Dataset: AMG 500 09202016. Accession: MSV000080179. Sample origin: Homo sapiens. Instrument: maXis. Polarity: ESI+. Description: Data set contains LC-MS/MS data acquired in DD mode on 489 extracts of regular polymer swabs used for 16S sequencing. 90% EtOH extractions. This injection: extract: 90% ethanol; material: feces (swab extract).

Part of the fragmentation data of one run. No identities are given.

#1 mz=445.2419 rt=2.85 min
{"ms2": {"80.054": 27, "87.044": 28, "89.058": 104, "90.064": 47, "95.091": 31, "105.058": 27, "111.067": 51, "121.075": 89, "124.080": 28, "133.087": 115, "134.105": 53, "144.077": 28, "145.107": 27, "161.134": 37, "168.105": 38, "188.106": 27, "199.127": 29, "200.140": 27, "203.183": 32, "211.058": 30, "215.129": 143, "231.056": 36, "247.180": 28, "280.108": 35, "283.167": 36, "284.689": 31, "289.155": 28, "324.162": 28, "329.146": 48, "332.200": 29, "348.177": 27, "407.212": 31, "427.242": 67, "443.180": 37, "443.233": 81, "445.240": 1000}}

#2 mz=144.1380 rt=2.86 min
{"ms2": {"109.102": 124, "144.137": 1000}}

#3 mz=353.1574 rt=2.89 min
{"ms2": {"93.068": 81, "95.047": 27, "109.101": 31, "116.061": 27, "117.068": 29, "122.071": 27, "131.041": 39, "132.087": 37, "133.102": 34, "136.077": 31, "142.082": 47, "143.106": 280, "146.057": 30, "146.095": 27, "151.111": 108, "159.094": 31, "161.062": 27, "175.111": 61, "196.018": 39, "201.150": 27, "218.097": 35, "233.112": 99, "235.128": 109, "235.198": 39, "236.106": 29, "263.053": 37, "275.165": 36, "285.190": 29, "293.134": 492, "294.140": 32, "307.058": 28, "322.669": 28, "343.126": 30, "351.153": 47, "351.186": 31, "353.159": 1000}}

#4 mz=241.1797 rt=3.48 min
{"ms2": {"81.072": 164, "82.053": 192, "93.071": 323, "95.082": 98, "99.079": 150, "109.099": 140, "111.079": 145, "120.082": 107, "121.102": 425, "125.089": 51, "139.107": 122, "152.968": 168, "163.146": 238, "181.156": 1000, "182.164": 285, "193.094": 98}}

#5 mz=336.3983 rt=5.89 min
{"ms2": {"136.173": 20, "150.155": 115, "151.160": 19, "152.173": 38, "194.164": 94, "195.173": 134, "224.225": 913, "225.228": 129, "336.397": 1000}}

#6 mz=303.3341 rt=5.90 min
{"ms2": {"79.070": 164, "81.050": 1000, "81.087": 362, "83.103": 218, "91.073": 124, "93.090": 200, "95.069": 183, "95.105": 399, "97.087": 60, "97.122": 246, "105.092": 120, "107.109": 137, "109.088": 88, "109.124": 173, "117.093": 56, "119.111": 206, "121.090": 131, "121.127": 399, "123.108": 140, "123.142": 67, "131.114": 138, "133.130": 107, "135.109": 81, "135.146": 150, "137.126": 118, "145.132": 154, "147.152": 87, "149.131": 69, "149.165": 89, "159.151": 156, "161.170": 97, "163.182": 51, "173.167": 90, "187.188": 58, "285.319": 162, "303.334": 579}}

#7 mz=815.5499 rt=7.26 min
{"ms2": {"149.133": 6, "151.147": 6, "175.132": 5, "227.201": 68, "228.205": 30, "255.233": 6, "311.297": 5, "413.250": 14, "453.439": 6, "454.450": 8, "457.277": 15, "501.306": 13, "513.465": 9, "514.472": 6, "545.329": 5, "561.331": 6, "589.356": 23, "615.374": 10, "811.592": 24, "812.591": 16, "813.591": 7, "815.552": 1000}}

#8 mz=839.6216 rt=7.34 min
{"ms2": {"199.168": 163, "200.171": 32, "227.200": 1000, "228.203": 148, "255.233": 139, "256.235": 23, "311.290": 25, "359.278": 23}}

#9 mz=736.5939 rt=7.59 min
{"ms2": {"81.069": 13, "115.113": 19, "117.094": 32, "119.084": 16, "143.102": 28, "171.110": 11, "171.136": 15, "173.151": 12, "175.134": 10, "227.202": 407, "228.204": 27, "229.210": 10, "255.237": 31, "283.268": 18, "309.284": 13, "311.279": 12, "349.259": 9, "359.283": 9, "367.358": 100, "368.355": 13, "466.325": 12, "733.494": 22, "736.595": 1000}}

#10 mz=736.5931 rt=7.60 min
{"ms2": {"115.114": 7, "117.092": 25, "143.104": 36, "149.131": 8, "165.089": 8, "165.141": 7, "171.136": 24, "173.149": 11, "175.136": 10, "176.139": 9, "177.108": 11, "199.166": 27, "227.200": 354, "228.205": 30, "255.234": 36, "283.266": 15, "284.264": 7, "311.294": 42, "367.358": 30, "368.358": 15, "515.443": 9, "732.496": 8, "733.482": 18, "736.593": 1000}}

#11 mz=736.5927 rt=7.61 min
{"ms2": {"77.006": 12, "77.063": 11, "85.101": 22, "87.045": 25, "89.059": 16, "99.079": 21, "115.109": 23, "117.089": 45, "123.115": 20, "143.107": 74, "145.105": 16, "165.088": 13, "171.140": 59, "173.153": 29, "175.132": 29, "199.169": 44, "214.139": 10, "221.132": 13, "227.162": 16, "227.201": 440, "228.203": 36, "233.173": 20, "243.138": 14, "255.229": 72, "263.192": 12, "271.233": 13, "283.261": 16, "310.148": 20, "311.291": 96, "312.298": 16, "367.357": 64, "393.362": 10, "541.455": 17, "733.485": 21, "733.994": 16, "736.593": 1000}}

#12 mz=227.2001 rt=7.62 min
{"ms2": {"226.214": 104, "227.200": 1000, "227.345": 48}}

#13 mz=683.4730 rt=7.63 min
{"ms2": {"90.066": 11, "97.103": 14, "105.070": 15, "110.023": 11, "117.095": 11, "119.087": 11, "121.102": 10, "133.098": 13, "135.122": 12, "146.106": 14, "147.117": 11, "155.090": 13, "157.081": 12, "169.100": 10, "203.076": 10, "206.106": 11, "227.204": 43, "255.229": 24, "264.197": 12, "275.111": 59, "276.112": 10, "280.140": 14, "282.245": 12, "283.267": 11, "311.228": 12, "311.307": 28, "312.308": 16, "413.255": 27, "437.342": 13, "457.276": 300, "458.284": 74, "459.285": 22, "485.312": 15, "680.321": 11, "680.491": 11, "683.470": 1000}}

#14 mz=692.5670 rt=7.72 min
{"ms2": {"87.044": 13, "95.085": 56, "99.081": 19, "143.105": 67, "144.102": 21, "147.116": 13, "157.102": 12, "159.118": 16, "162.141": 14, "171.138": 17, "199.170": 36, "217.781": 14, "227.200": 512, "228.205": 78, "229.216": 13, "239.202": 18, "241.105": 15, "243.177": 15, "255.203": 16, "255.232": 18, "281.280": 12, "283.262": 28, "299.262": 13, "303.782": 13, "311.295": 61, "316.311": 11, "323.264": 15, "495.441": 14, "523.471": 12, "547.113": 14, "552.537": 61, "687.139": 13, "689.472": 27, "690.429": 13, "690.496": 14, "692.568": 1000}}

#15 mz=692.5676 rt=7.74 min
{"ms2": {"89.061": 9, "99.080": 17, "119.087": 9, "137.112": 8, "143.107": 47, "151.866": 11, "165.094": 8, "199.170": 20, "204.149": 11, "205.134": 9, "223.162": 8, "226.216": 8, "227.201": 380, "228.201": 45, "229.040": 8, "229.202": 16, "233.084": 12, "255.235": 16, "256.226": 8, "283.265": 21, "284.268": 12, "311.300": 24, "312.298": 34, "315.246": 12, "321.250": 8, "359.255": 10, "413.851": 8, "482.888": 10, "552.557": 12, "553.527": 12, "647.507": 17, "660.020": 10, "689.465": 12, "692.568": 1000}}

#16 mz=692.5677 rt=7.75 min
{"ms2": {"107.087": 17, "117.092": 21, "143.105": 25, "173.129": 9, "173.155": 9, "177.110": 11, "199.168": 29, "227.200": 435, "228.203": 48, "255.232": 40, "256.238": 18, "266.284": 9, "283.265": 22, "311.293": 38, "312.282": 10, "391.262": 9, "414.296": 21, "500.833": 10, "509.408": 10, "511.510": 9, "551.516": 14, "552.532": 12, "560.528": 9, "647.065": 9, "647.500": 13, "689.481": 11, "692.567": 1000}}

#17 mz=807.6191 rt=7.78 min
{"ms2": {"227.201": 999, "228.204": 139, "255.232": 1000, "256.235": 177}}

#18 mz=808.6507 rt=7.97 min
{"ms2": {"81.077": 5, "113.058": 7, "117.090": 13, "171.137": 20, "184.076": 9, "199.168": 28, "200.147": 8, "200.170": 6, "227.200": 189, "228.203": 23, "255.232": 170, "256.237": 28, "272.239": 5, "283.261": 28, "284.266": 6, "287.136": 7, "309.233": 5, "309.278": 9, "311.219": 5, "311.307": 15, "312.294": 8, "334.165": 7, "341.267": 5, "352.179": 9, "359.278": 8, "568.435": 5, "806.535": 5, "806.633": 10, "808.651": 1000}}

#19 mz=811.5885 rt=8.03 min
{"ms2": {"89.058": 8, "121.112": 9, "156.098": 7, "165.088": 7, "171.138": 29, "181.119": 6, "199.168": 80, "200.173": 14, "217.128": 7, "228.200": 6, "255.230": 7, "276.152": 6, "283.256": 12, "284.271": 6, "299.244": 5, "309.280": 52, "310.282": 40, "311.298": 18, "312.298": 11, "334.072": 6, "334.169": 8, "509.521": 7, "637.510": 7, "639.435": 11, "807.625": 32, "808.219": 5, "808.578": 7, "808.648": 121, "809.562": 5, "809.654": 55, "811.589": 1000}}

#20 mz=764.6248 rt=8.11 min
{"ms2": {"110.106": 7, "117.086": 7, "171.142": 10, "175.132": 8, "184.074": 6, "188.132": 7, "195.149": 6, "199.168": 82, "219.219": 6, "227.202": 184, "228.203": 10, "236.200": 5, "241.206": 5, "244.132": 7, "255.172": 7, "255.232": 184, "256.236": 19, "272.149": 5, "272.236": 8, "283.265": 8, "284.269": 11, "307.264": 5, "309.280": 47, "310.278": 21, "311.289": 10, "435.312": 6, "524.111": 7, "651.470": 6, "701.555": 5, "702.547": 6, "712.830": 5, "744.568": 5, "760.539": 8, "761.527": 18, "762.616": 15, "764.627": 1000}}

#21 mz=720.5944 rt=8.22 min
{"ms2": {"81.073": 17, "89.056": 16, "95.083": 21, "111.114": 17, "117.094": 16, "123.118": 14, "131.037": 19, "133.093": 24, "140.149": 18, "171.136": 64, "172.142": 39, "189.104": 16, "199.168": 43, "223.145": 16, "227.201": 217, "228.201": 69, "232.137": 19, "234.149": 16, "248.135": 17, "255.231": 268, "256.236": 55, "261.113": 21, "279.210": 17, "283.262": 18, "296.237": 21, "299.264": 28, "309.297": 17, "311.295": 161, "421.366": 15, "421.397": 19, "623.431": 16, "664.480": 24, "717.514": 29, "718.520": 14, "718.820": 20, "720.597": 1000}}

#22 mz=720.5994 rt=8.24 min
{"ms2": {"95.083": 10, "109.100": 17, "164.149": 9, "171.118": 11, "171.145": 10, "175.133": 8, "186.125": 9, "189.160": 8, "199.165": 15, "203.115": 8, "216.135": 9, "227.199": 151, "228.082": 8, "228.205": 37, "229.206": 10, "255.230": 152, "256.230": 62, "282.261": 11, "293.341": 9, "299.250": 10, "300.271": 11, "308.299": 17, "309.286": 13, "310.291": 11, "311.299": 20, "312.303": 12, "314.250": 10, "363.186": 19, "395.381": 13, "495.276": 9, "519.990": 10, "663.448": 10, "717.476": 14, "717.531": 28, "718.520": 26, "720.597": 1000}}

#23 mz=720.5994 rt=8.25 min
{"ms2": {"98.102": 5, "137.132": 6, "199.169": 24, "200.169": 18, "227.199": 159, "228.202": 32, "253.220": 6, "255.233": 155, "256.236": 23, "267.199": 7, "282.281": 9, "283.258": 11, "307.267": 9, "308.141": 6, "308.340": 6, "309.030": 6, "309.279": 12, "310.284": 13, "311.297": 20, "312.287": 9, "340.336": 7, "345.176": 24, "363.205": 6, "381.340": 5, "388.251": 7, "395.388": 8, "413.393": 6, "416.910": 6, "429.362": 8, "439.202": 7, "641.496": 5, "663.452": 8, "675.518": 6, "718.319": 6, "718.520": 9, "720.598": 1000}}

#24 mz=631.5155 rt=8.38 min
{"ms2": {"199.170": 35, "227.201": 1000, "228.204": 141, "255.232": 974, "256.235": 118, "283.264": 50}}

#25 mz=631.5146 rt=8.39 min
{"ms2": {"199.169": 42, "227.201": 948, "228.205": 130, "255.232": 1000, "256.236": 175, "283.260": 34}}

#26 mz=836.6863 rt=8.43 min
{"ms2": {"171.139": 28, "227.201": 328, "228.205": 40, "255.231": 108, "256.234": 13, "257.239": 7, "283.264": 146, "284.269": 36, "309.279": 155, "310.281": 35, "311.290": 9, "312.293": 7, "339.321": 16, "833.602": 24, "834.599": 10, "834.668": 87, "836.683": 1000}}

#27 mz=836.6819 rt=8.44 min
{"ms2": {"109.103": 8, "121.103": 8, "133.084": 10, "171.137": 16, "227.200": 380, "228.205": 45, "255.231": 116, "256.236": 32, "283.263": 152, "284.264": 22, "309.278": 204, "310.285": 45, "339.320": 8, "834.670": 105, "836.682": 1000}}

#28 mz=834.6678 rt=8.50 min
{"ms2": {"227.201": 1000, "228.204": 126, "309.279": 975, "310.284": 145, "311.287": 35, "834.668": 604}}

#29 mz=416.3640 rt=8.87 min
{"ms2": {"81.069": 22, "123.080": 27, "135.078": 43, "149.097": 23, "150.068": 142, "151.075": 1000, "152.081": 106, "177.091": 86, "178.090": 31, "191.107": 187, "205.123": 58, "414.383": 22, "416.364": 729}}

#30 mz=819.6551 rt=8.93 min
{"ms2": {"227.201": 799, "228.204": 101, "255.232": 1000, "256.235": 172, "283.263": 983, "284.266": 158, "311.294": 655, "312.298": 158}}

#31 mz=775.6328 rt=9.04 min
{"ms2": {"227.201": 618, "228.205": 68, "255.232": 944, "256.234": 186, "257.246": 20, "283.263": 1000, "284.266": 213, "311.294": 637, "312.297": 119}}

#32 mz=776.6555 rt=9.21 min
{"ms2": {"117.093": 16, "125.135": 27, "135.097": 20, "165.090": 18, "165.118": 16, "171.027": 17, "175.144": 23, "181.079": 17, "185.173": 19, "204.183": 14, "227.199": 111, "228.203": 47, "255.230": 208, "256.235": 16, "262.191": 17, "270.184": 16, "283.264": 107, "284.267": 18, "309.277": 90, "310.278": 56, "311.291": 101, "315.257": 16, "335.290": 20, "355.307": 14, "363.161": 21, "383.149": 15, "541.962": 27, "569.396": 18, "586.883": 15, "659.323": 18, "749.587": 17, "758.759": 15, "772.569": 26, "773.576": 27, "774.643": 85, "776.660": 1000}}

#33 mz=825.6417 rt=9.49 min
{"ms2": {"256.236": 10, "283.262": 51, "284.267": 30, "285.272": 9, "309.266": 5, "569.406": 9, "821.690": 9, "823.684": 5, "825.643": 1000}}

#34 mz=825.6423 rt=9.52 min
{"ms2": {"283.262": 35, "284.267": 24, "569.404": 6, "821.698": 14, "822.696": 9, "825.642": 1000}}

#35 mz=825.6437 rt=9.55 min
{"ms2": {"255.232": 8, "283.265": 49, "284.266": 32, "312.295": 6, "569.399": 9, "821.677": 8, "825.643": 1000}}

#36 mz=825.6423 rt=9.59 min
{"ms2": {"255.233": 9, "262.257": 10, "283.264": 47, "284.268": 34, "285.276": 15, "309.272": 17, "311.299": 6, "353.954": 9, "427.367": 12, "458.387": 8, "460.387": 9, "509.207": 8, "541.351": 8, "550.261": 10, "563.411": 7, "569.386": 25, "573.499": 6, "627.661": 9, "731.018": 10, "760.563": 7, "765.289": 5, "789.560": 7, "821.458": 9, "821.542": 7, "821.703": 16, "822.600": 10, "823.022": 7, "823.629": 10, "823.696": 10, "825.644": 1000}}

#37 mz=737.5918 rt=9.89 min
{"ms2": {"154.057": 11, "156.109": 9, "223.085": 6, "255.240": 11, "256.228": 9, "283.264": 22, "284.265": 5, "309.276": 11, "313.314": 6, "344.334": 6, "453.320": 7, "456.334": 6, "499.365": 10, "509.357": 7, "568.272": 6, "650.987": 6, "689.433": 6, "694.174": 8, "720.469": 8, "734.687": 5, "735.434": 18, "735.482": 11, "735.615": 7, "735.900": 6, "737.592": 1000}}

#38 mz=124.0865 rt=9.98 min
{"ms2": {"123.959": 115, "124.087": 1000}}

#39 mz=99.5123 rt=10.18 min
{"ms2": {"74.937": 134, "79.000": 78, "97.010": 1000, "97.031": 99, "98.008": 113}}

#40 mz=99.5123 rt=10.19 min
{"ms2": {"87.004": 58, "88.004": 132, "88.108": 52, "89.003": 83, "92.935": 39, "97.010": 1000, "98.007": 243}}
